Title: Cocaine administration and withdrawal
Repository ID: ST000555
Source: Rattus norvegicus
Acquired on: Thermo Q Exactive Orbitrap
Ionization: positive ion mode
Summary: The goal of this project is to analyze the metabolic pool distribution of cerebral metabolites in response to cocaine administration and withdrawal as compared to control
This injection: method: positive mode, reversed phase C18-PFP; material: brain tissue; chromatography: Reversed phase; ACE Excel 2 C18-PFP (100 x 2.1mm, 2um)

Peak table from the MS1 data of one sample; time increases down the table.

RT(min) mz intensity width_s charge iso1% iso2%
4.22 972.0 7.6e4 3 - - -
4.22 960.6 7.3e4 3 1 85 -
4.22 882.7 6.8e4 4 - - -
4.22 946.3 5.6e4 4 - - -
4.22 948.9 5.3e4 4 1 61 -
4.22 224.2 5.3e4 3 - - -
4.22 852.3 5.2e4 2 1 46 -
4.22 814.1 4.8e4 4 1 34 -
4.22 846.2 4.2e4 1 - - -
4.22 884.2 3.8e4 3 - - -
4.22 950.5 3.6e4 4 1 87 -
4.22 879.1 3.6e4 2 - - -
4.22 973.7 3.6e4 6 - - -
4.22 828.5 3.2e4 4 1 68 -
4.22 819.2 3.1e4 4 - - -
4.23 709.8 7.8e4 2 - - -
4.23 473.4 6.2e4 2 - - -
4.23 709.2 5.4e4 3 - - -
4.23 938.4 4.7e4 4 - - -
4.23 935.2 4.7e4 4 - - -
4.23 942.9 4.6e4 3 - - -
4.23 822.9 4.4e4 2 - - -
4.23 474.4 4.3e4 2 - - -
4.23 467.6 3.9e4 4 - - -
4.23 817.0 3.5e4 6 - - -
4.23 963.0 3.3e4 7 - - -
4.23 462.5 3.1e4 4 - - -
4.23 864.7 1.1e5 2 - - -
4.23 870.1 9.4e4 3 1 51 -
4.23 932.3 8.1e4 4 - - -
4.23 918.6 3.5e4 2 - - -
4.24 286.2 7.7e4 3 - - -
4.24 287.2 3.7e4 4 - - -
4.25 731.5 8.2e4 2 - - -
4.25 489.2 5.6e4 2 - - -
4.25 937.8 5.6e4 4 - - -
4.25 330.1 5.2e4 3 - - -
4.25 482.4 4.8e4 3 - - -
4.25 869.4 4.6e4 4 - - -
4.25 953.8 4.5e4 4 - - -
4.25 364.4 4.2e4 2 - - -
4.25 512.4 3.1e4 6 - - -
4.26 294.3 8.7e4 2 - - -
4.26 488.2 8.1e4 3 - - -
4.26 95.6 6.6e4 4 - - -
4.26 495.6 4.8e4 3 - - -
4.26 944.5 4.1e4 5 - - -
4.26 476.6 3.5e4 3 - - -
4.26 391.1 3.3e4 6 - - -
4.27 497.3 6.1e4 2 1 36 -
4.27 510.2 5.2e4 3 - - -
4.28 502.9 8.2e4 3 - - -
4.28 753.6 6.9e4 2 1 36 -
4.28 491.3 4.0e4 3 1 44 -
4.28 765.9 6.5e4 2 - - -
4.28 773.5 5.3e4 2 - - -
4.28 368.3 5.0e4 9 - - -
4.28 760.1 4.1e4 3 - - -
4.28 390.4 3.9e4 2 - - -
4.28 839.5 3.6e4 4 - - -
4.28 779.8 3.5e4 3 1 68 -
4.28 778.3 3.4e4 6 - - -
4.28 760.8 3.3e4 2 - - -
4.28 784.2 3.2e4 4 - - -
4.29 914.0 3.9e4 9 - - -
4.29 765.5 3.6e4 5 - - -
4.29 766.4 3.3e4 3 - - -
4.30 916.9 1.4e5 4 1 62 -
4.30 984.3 1.1e5 3 - - -
4.30 986.2 1.0e5 2 - - -
4.30 974.4 9.5e4 4 - - -
4.30 517.5 7.4e4 2 1 46 18
4.30 511.7 7.3e4 2 1 24 -
4.30 839.0 6.4e4 4 - - -
4.30 767.4 6.1e4 2 1 62 -
4.30 888.2 5.8e4 2 - - -
4.30 914.8 4.5e4 3 - - -
4.30 506.1 3.6e4 2 - - -
4.30 522.7 3.4e4 2 - - -
4.31 984.8 1.3e5 3 - - -
4.31 974.8 1.1e5 3 - - -
4.31 971.3 1.0e5 1 - - -
4.31 983.8 8.5e4 2 - - -
4.31 993.6 8.5e4 3 1 75 -
4.31 997.1 5.0e4 2 - - -
4.31 991.8 4.4e4 3 - - -
4.31 831.2 4.1e4 2 - - -
4.32 976.7 1.2e5 2 - - -
4.32 307.2 8.9e4 2 1 33 -
4.32 989.8 7.2e4 3 - - -
4.32 532.0 7.0e4 2 - - -
4.32 526.4 5.4e4 2 1 47 -
4.32 994.0 5.0e4 3 - - -
4.32 888.5 4.1e4 4 - - -
4.32 891.3 3.5e4 4 - - -
4.32 178.0 1.2e5 2 - - -
4.32 996.5 6.9e4 3 1 89 -
4.32 324.0 5.8e4 2 - - -
4.32 981.6 5.5e4 3 - - -
4.32 520.8 5.2e4 3 - - -
4.32 539.5 4.8e4 2 1 44 -
4.32 533.2 4.7e4 3 - - -
4.33 782.2 4.8e4 5 1 79 -
4.33 774.7 4.2e4 3 - - -
4.34 547.8 6.4e4 2 - - -
4.34 535.3 5.3e4 2 - - -
4.34 961.1 3.6e4 5 - - -
4.34 356.3 3.6e4 3 1 36 -
4.34 554.2 3.6e4 2 - - -
4.34 546.8 8.3e4 2 - - -
4.34 535.7 3.3e4 4 - - -
4.36 561.4 7.5e4 2 - - -
4.36 958.2 3.9e4 5 - - -
4.36 380.3 8.1e4 2 1 27 15
4.36 938.3 7.3e4 3 - - -
4.36 954.5 7.2e4 3 - - -
4.36 555.7 7.0e4 2 1 34 -
4.36 562.4 6.8e4 3 - - -
4.36 568.9 6.7e4 3 - - -
4.36 943.6 6.4e4 2 - - -
4.36 953.5 5.6e4 3 - - -
4.36 938.9 5.3e4 2 1 41 -
4.36 550.2 3.1e4 2 - - -
4.37 944.1 7.0e4 4 - - -
4.37 576.2 6.0e4 3 - - -
4.37 932.3 5.3e4 3 1 87 -
4.37 954.9 4.1e4 2 - - -
4.37 616.3 4.0e4 5 1 33 -
4.37 946.3 3.8e4 3 - - -
4.38 441.0 7.0e4 2 - - -
4.38 577.1 6.0e4 3 - - -
4.38 583.5 4.7e4 2 - - -
4.38 564.7 4.3e4 2 - - -
4.38 862.6 3.7e4 3 1 57 -
4.38 117.2 3.7e4 22 - - -
4.39 863.7 4.9e4 2 1 34 -
4.39 416.4 4.5e4 4 1 37 -
4.39 582.6 4.5e4 4 - - -
4.39 591.8 4.6e4 3 - - -
4.39 598.4 4.3e4 2 - - -
4.39 585.3 3.9e4 3 - - -
4.40 242.0 1.0e5 2 - - -
4.40 452.2 9.6e4 2 1 43 -
4.40 590.8 6.3e4 2 - - -
4.40 231.1 5.7e4 2 - - -
4.41 987.7 7.7e4 2 - - -
4.41 584.9 5.5e4 3 - - -
4.41 988.4 4.8e4 5 - - -
4.41 935.8 4.6e4 3 1 48 -
4.41 983.3 4.4e4 3 - - -
4.41 860.4 4.4e4 3 - - -
4.41 927.4 4.3e4 3 - - -
4.41 948.5 3.5e4 2 - - -
4.41 999.6 3.2e4 8 - - -
4.41 922.2 1.3e5 3 1 24 12
4.41 976.7 1.0e5 3 - - -
4.41 462.9 9.5e4 2 - - -
4.41 611.1 8.8e4 3 - - -
4.41 759.6 6.7e4 3 1 28 -
4.41 928.4 4.9e4 5 - - -
4.41 765.0 4.5e4 3 - - -
4.41 935.1 4.2e4 3 - - -
4.41 770.6 4.1e4 4 - - -
4.41 599.7 4.0e4 2 1 57 -
4.41 746.5 3.7e4 2 - - -
4.41 965.9 3.4e4 2 - - -
4.41 865.7 3.2e4 6 - - -
4.41 347.2 3.2e4 2 - - -
4.42 95.5 5.7e4 7 - - -
4.42 330.1 4.0e4 9 - - -
4.42 833.1 3.8e4 3 1 75 -
4.42 930.0 3.5e4 4 - - -
4.42 466.2 3.2e4 3 - - -
4.43 474.0 1.1e5 2 1 29 -
4.43 625.8 7.0e4 3 - - -
4.43 620.3 4.5e4 2 - - -
4.43 465.2 3.8e4 1 - - -
4.43 773.1 3.5e4 4 - - -
4.43 678.5 3.4e4 4 - - -
4.43 608.6 3.4e4 2 - - -
4.43 475.3 3.2e4 2 - - -
4.44 996.9 8.8e4 2 1 65 -
4.44 640.6 1.2e5 2 - - -
4.44 977.1 1.2e5 4 - - -
4.44 984.3 1.1e5 4 - - -
4.44 970.9 7.9e4 3 1 50 -
4.44 472.3 5.3e4 5 - - -
4.44 629.1 3.9e4 2 - - -
4.45 971.5 1.4e5 3 - - -
4.45 485.0 1.2e5 2 - - -
4.45 992.5 6.6e4 6 - - -
4.45 985.6 4.5e4 5 - - -
4.45 990.8 4.0e4 3 - - -
4.45 634.8 3.9e4 2 - - -
4.45 467.8 3.2e4 2 - - -
4.45 230.1 3.2e4 3 - - -
4.46 989.2 1.0e5 5 - - -
4.46 978.7 8.4e4 2 1 34 -
4.46 991.8 7.4e4 3 1 84 -
4.46 643.9 5.1e4 2 - - -
4.46 481.1 3.9e4 3 - - -
4.46 491.6 3.7e4 3 - - -
4.46 995.7 3.6e4 9 - - -
4.47 655.3 1.1e5 2 - - -
4.47 976.3 9.4e4 3 - - -
4.47 195.1 8.4e4 37 - - -
4.47 478.9 5.6e4 3 - - -
4.47 492.0 4.7e4 3 - - -
4.47 865.1 3.7e4 4 - - -
4.47 649.4 4.1e4 4 - - -
4.47 494.0 3.3e4 2 - - -
4.48 669.9 1.0e5 2 - - -
4.48 290.2 4.9e4 3 - - -
4.48 502.4 4.7e4 3 - - -
4.48 664.2 3.4e4 2 - - -
4.49 513.5 7.0e4 3 1 50 -
4.49 504.8 4.7e4 4 - - -
4.49 673.5 4.0e4 2 1 40 -
4.49 289.1 3.8e4 3 - - -
4.49 938.7 3.6e4 3 - - -
4.49 945.1 3.4e4 3 1 48 -
4.49 214.2 3.3e4 3 - - -
4.49 961.1 3.1e4 3 - - -
4.49 187.0 9.3e4 32 - - -
4.49 684.6 7.0e4 3 - - -
4.49 512.4 6.9e4 4 - - -
4.49 883.3 5.0e4 2 - - -
4.49 826.1 4.7e4 3 - - -
4.49 791.1 4.4e4 2 1 67 -
4.49 836.9 4.0e4 2 - - -
4.49 876.5 3.8e4 3 - - -
4.49 880.2 3.6e4 3 - - -
4.49 877.4 3.6e4 3 - - -
4.49 964.8 3.5e4 2 - - -
4.49 236.1 3.5e4 3 - - -
4.49 95.2 3.4e4 5 - - -
4.50 871.2 1.4e5 2 1 58 -
4.50 818.9 1.4e5 2 - - -
4.50 820.0 1.2e5 2 1 19 -
4.50 816.1 1.0e5 3 1 64 -
4.50 873.6 8.1e4 3 - - -
4.50 878.4 5.9e4 3 - - -
4.50 824.2 5.6e4 2 1 82 -
4.50 886.9 5.0e4 5 1 77 -
4.50 823.1 4.8e4 2 - - -
4.50 825.7 4.8e4 3 - - -
4.50 891.3 4.5e4 2 1 49 -
4.50 851.3 4.1e4 2 - - -
4.50 862.4 3.7e4 3 - - -
4.50 946.6 3.7e4 3 1 44 -
4.50 683.6 3.6e4 3 - - -
4.50 832.9 3.5e4 3 - - -
4.50 881.2 3.5e4 3 1 61 -
4.50 840.2 3.4e4 5 - - -
4.50 833.8 3.4e4 3 1 48 -
4.50 806.7 3.4e4 3 1 52 -
4.50 847.7 3.2e4 4 - - -
4.51 465.3 1.3e5 2 1 35 19
4.51 818.3 9.7e4 3 - - -
4.51 247.2 9.5e4 2 - - -
4.51 812.5 8.8e4 3 1 68 -
4.51 699.3 8.7e4 2 - - -
4.51 815.4 8.1e4 2 - - -
4.51 789.2 5.7e4 2 - - -
4.51 932.8 5.4e4 3 - - -
4.51 932.0 4.6e4 3 - - -
4.51 838.0 4.6e4 2 - - -
4.51 516.1 4.4e4 2 - - -
4.51 886.1 3.9e4 3 - - -
4.51 830.2 3.8e4 4 - - -
4.51 858.0 3.7e4 3 - - -
4.51 740.1 3.4e4 3 - - -
4.51 751.3 3.3e4 3 - - -
4.51 532.4 3.2e4 4 - - -
4.51 940.5 3.2e4 4 - - -
4.51 856.6 3.1e4 3 - - -
4.51 283.3 3.1e4 4 - - -
4.52 811.7 7.4e4 1 - - -
4.52 831.5 4.9e4 3 - - -
4.52 717.0 4.3e4 2 - - -
4.52 888.8 4.3e4 3 - - -
4.52 511.7 4.2e4 3 - - -
4.52 525.6 3.7e4 3 - - -
4.52 702.7 3.6e4 3 - - -
4.52 723.3 3.4e4 3 - - -
4.52 284.1 3.3e4 5 - - -
4.52 520.5 3.1e4 3 - - -
4.52 713.8 1.0e5 2 - - -
4.52 535.8 7.1e4 2 - - -
4.52 522.9 4.6e4 2 - - -
4.52 841.9 4.3e4 3 - - -
4.52 450.3 4.2e4 3 - - -
4.52 527.2 4.0e4 2 - - -
4.52 863.3 3.6e4 4 1 45 -
4.52 701.5 3.5e4 2 - - -
4.53 210.2 1.3e5 2 - - -
4.53 96.0 1.3e5 3 - - -
4.53 208.2 1.2e5 2 - - -
4.53 838.9 1.1e5 3 - - -
4.53 546.9 6.2e4 3 - - -
4.53 432.9 3.1e4 3 - - -
4.53 728.6 6.7e4 2 - - -
4.53 231.2 5.5e4 3 - - -
4.53 533.7 5.5e4 2 - - -
4.53 542.5 5.0e4 3 - - -
4.53 538.1 4.4e4 3 - - -
4.54 549.1 5.8e4 2 - - -
4.54 743.5 4.5e4 2 1 32 -
4.54 548.3 3.3e4 2 - - -
4.55 557.8 9.0e4 2 1 45 -
4.55 544.8 4.6e4 2 1 31 -
4.55 453.4 3.6e4 2 - - -
4.55 144.3 3.5e4 5 - - -
4.55 565.0 4.4e4 2 - - -
4.55 559.9 3.9e4 3 - - -
4.56 331.0 9.0e4 3 - - -
4.56 568.8 5.8e4 2 - - -
4.56 332.0 5.6e4 2 - - -
4.56 569.7 5.4e4 1 - - -
4.56 330.1 5.2e4 3 - - -
4.56 585.6 4.8e4 4 - - -
4.56 315.2 4.8e4 2 - - -
4.56 320.2 3.1e4 3 - - -
4.57 575.4 7.3e4 2 1 27 -
4.57 314.2 6.0e4 3 - - -
4.57 579.8 5.6e4 2 - - -
4.57 571.1 4.2e4 3 - - -
4.57 772.5 3.7e4 3 - - -
4.57 567.2 3.5e4 3 - - -
4.58 471.1 5.2e4 3 - - -
4.58 897.2 4.2e4 3 - - -
4.58 582.6 3.8e4 2 - - -
4.58 261.2 3.7e4 4 - - -
4.58 595.1 1.4e5 3 1 49 11
4.58 192.2 9.6e4 3 - - -
4.58 821.9 8.0e4 2 1 43 -
4.58 895.1 7.2e4 3 - - -
4.58 889.5 7.2e4 3 1 79 -
4.58 590.7 4.9e4 2 - - -
4.58 586.6 4.8e4 2 - - -
4.58 336.1 3.7e4 3 - - -
4.58 787.2 3.5e4 3 - - -
4.58 476.4 3.4e4 3 1 46 -
4.58 581.8 3.4e4 3 - - -
4.58 257.0 3.2e4 4 - - -
4.59 889.9 6.5e4 3 - - -
4.59 827.3 6.1e4 3 - - -
4.59 828.0 5.6e4 2 1 51 -
4.59 479.6 4.9e4 2 - - -
4.59 901.8 4.4e4 3 - - -
4.59 593.6 4.3e4 3 - - -
4.59 833.8 4.0e4 3 - - -
4.59 802.0 3.8e4 2 - - -
4.59 914.4 3.7e4 2 1 57 -
4.59 588.9 3.7e4 2 - - -
4.59 897.7 3.5e4 5 - - -
4.59 841.9 3.5e4 2 - - -
4.59 603.6 3.3e4 3 - - -
4.60 601.8 8.8e4 2 1 37 -
4.60 592.9 5.3e4 4 - - -
4.60 597.7 4.1e4 1 - - -
4.60 489.7 3.8e4 2 - - -
4.60 842.8 3.6e4 4 - - -
4.60 497.3 1.1e5 2 1 51 -
4.60 612.7 5.6e4 1 1 44 -
4.60 406.4 4.7e4 3 - - -
4.60 604.2 4.0e4 2 - - -
4.60 816.7 3.9e4 2 - - -
4.60 488.3 3.7e4 1 - - -
4.60 492.3 3.6e4 2 1 33 -
4.61 628.1 1.3e5 2 1 37 -
4.61 506.1 1.1e5 2 - - -
4.61 608.7 4.7e4 3 1 38 -
4.61 619.2 4.7e4 2 - - -
4.61 503.3 3.5e4 3 - - -
4.61 499.4 3.3e4 3 - - -
4.61 611.1 3.3e4 3 - - -
4.61 514.6 3.2e4 3 - - -
4.61 436.3 3.1e4 4 - - -
4.62 507.1 6.7e4 3 1 45 -
4.62 516.0 5.2e4 4 - - -
4.62 502.7 4.1e4 3 - - -
4.62 610.8 3.7e4 3 - - -
4.62 389.3 3.4e4 3 - - -
4.62 623.6 3.2e4 3 - - -
4.63 254.2 1.3e5 2 - - -
4.63 639.1 9.2e4 2 1 47 -
4.63 511.7 5.5e4 1 1 50 -
4.63 634.9 4.9e4 2 1 64 -
4.63 846.1 3.6e4 4 - - -
4.63 630.5 3.5e4 2 1 59 -
4.63 339.3 3.2e4 3 - - -
4.63 523.7 1.2e5 2 1 54 -
4.63 317.3 6.4e4 2 - - -
4.63 525.4 4.3e4 3 - - -
4.63 510.0 4.3e4 3 - - -
4.63 241.1 4.1e4 4 - - -
4.63 520.2 3.5e4 3 - - -
4.63 645.7 3.4e4 2 - - -
4.63 318.3 3.2e4 3 - - -
